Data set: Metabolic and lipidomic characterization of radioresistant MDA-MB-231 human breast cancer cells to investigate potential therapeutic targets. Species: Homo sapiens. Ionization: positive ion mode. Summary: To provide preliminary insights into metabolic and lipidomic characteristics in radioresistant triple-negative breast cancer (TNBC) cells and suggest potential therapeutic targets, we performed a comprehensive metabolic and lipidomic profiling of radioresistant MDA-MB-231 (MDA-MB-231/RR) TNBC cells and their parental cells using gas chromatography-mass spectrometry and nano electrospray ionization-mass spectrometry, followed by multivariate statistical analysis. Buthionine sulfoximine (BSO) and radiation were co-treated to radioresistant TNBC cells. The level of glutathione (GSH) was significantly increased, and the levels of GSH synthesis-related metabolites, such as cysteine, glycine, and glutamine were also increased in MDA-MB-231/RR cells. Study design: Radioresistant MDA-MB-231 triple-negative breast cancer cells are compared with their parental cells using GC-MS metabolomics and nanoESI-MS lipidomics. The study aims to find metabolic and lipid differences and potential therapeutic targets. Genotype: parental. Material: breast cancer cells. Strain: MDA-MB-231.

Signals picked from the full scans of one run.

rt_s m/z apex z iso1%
1 593.0 2.4e4 - -
1 834.5 1.8e4 - -
1 790.3 2.1e4 - -
1 768.2 1.8e4 - -
1 824.7 2.2e4 - -
1 1044.3 1.6e4 - -
2 784.3 2.7e4 - -
2 772.8 2.3e4 - -
2 798.4 2.1e4 - -
2 814.8 1.9e4 - -
2 537.3 1.7e4 - -
2 534.5 1.6e4 - -
2 806.2 2.1e4 - -
2 833.7 2.0e4 - -
2 1041.1 1.6e4 - -
2 683.9 2.2e4 - -
2 985.0 1.9e4 - -
2 703.4 2.1e4 - -
2 612.8 1.7e4 - -
2 794.3 1.7e4 - -
2 718.2 1.6e4 - -
2 535.1 1.6e4 - -
2 1014.5 2.8e4 - -
2 522.4 1.9e4 - -
2 686.9 1.7e4 - -
2 692.4 1.7e4 - -
2 627.0 1.7e4 1 49
3 625.2 2.0e4 - -
3 746.7 3.3e4 - -
3 1057.0 2.8e4 1 48
3 809.8 2.0e4 - -
3 748.6 1.8e4 - -
3 1070.1 1.8e4 - -
3 592.0 1.6e4 - -
3 532.3 3.0e4 - -
3 776.2 2.6e4 - -
3 626.7 1.8e4 - -
3 535.5 1.8e4 - -
3 734.5 3.2e4 - -
3 985.4 2.3e4 - -
3 1020.7 1.8e4 - -
3 685.1 2.0e4 - -
3 680.3 1.9e4 - -
3 772.6 1.9e4 - -
3 809.2 1.8e4 - -
3 746.2 1.8e4 - -
3 1007.4 1.7e4 - -
3 895.5 3.0e4 - -
3 910.8 1.8e4 - -
3 757.6 1.6e4 - -
4 895.4 3.0e4 - -
4 504.6 2.0e4 - -
4 608.9 2.2e4 - -
4 944.1 2.0e4 1 76
4 1169.3 1.8e4 - -
4 733.7 2.6e4 - -
4 831.6 2.0e4 - -
4 1039.9 1.6e4 - -
4 1032.4 1.6e4 - -
4 749.6 1.7e4 1 61
4 785.1 3.1e4 - -
4 1035.6 1.8e4 - -
4 985.2 3.2e4 - -
4 578.5 3.0e4 - -
4 1037.5 2.2e4 - -
4 797.7 2.0e4 - -
4 1042.6 1.9e4 - -
4 562.5 1.9e4 - -
4 1008.4 1.9e4 - -
4 782.8 2.8e4 - -
4 808.6 2.5e4 - -
4 1069.6 2.2e4 1 67
4 794.6 1.9e4 - -
4 987.5 1.7e4 - -
4 537.2 1.7e4 - -
4 641.3 1.7e4 - -
4 759.0 3.4e4 - -
4 734.6 3.0e4 - -
4 822.6 2.4e4 - -
4 1036.9 2.2e4 - -
4 796.7 2.2e4 - -
4 585.2 2.1e4 - -
4 1168.4 2.1e4 - -
4 561.1 2.0e4 - -
4 508.7 2.0e4 - -
4 719.6 1.9e4 - -
4 671.9 1.8e4 - -
4 582.8 1.8e4 - -
4 579.9 1.7e4 - -
4 792.5 1.7e4 - -
4 564.7 1.6e4 - -
4 744.4 1.6e4 - -
5 594.6 3.4e4 - -
5 610.6 2.9e4 - -
5 784.2 2.7e4 - -
5 806.7 2.4e4 - -
5 576.3 2.2e4 - -
5 1087.2 1.9e4 - -
5 769.5 1.8e4 1 60
5 624.4 1.7e4 - -
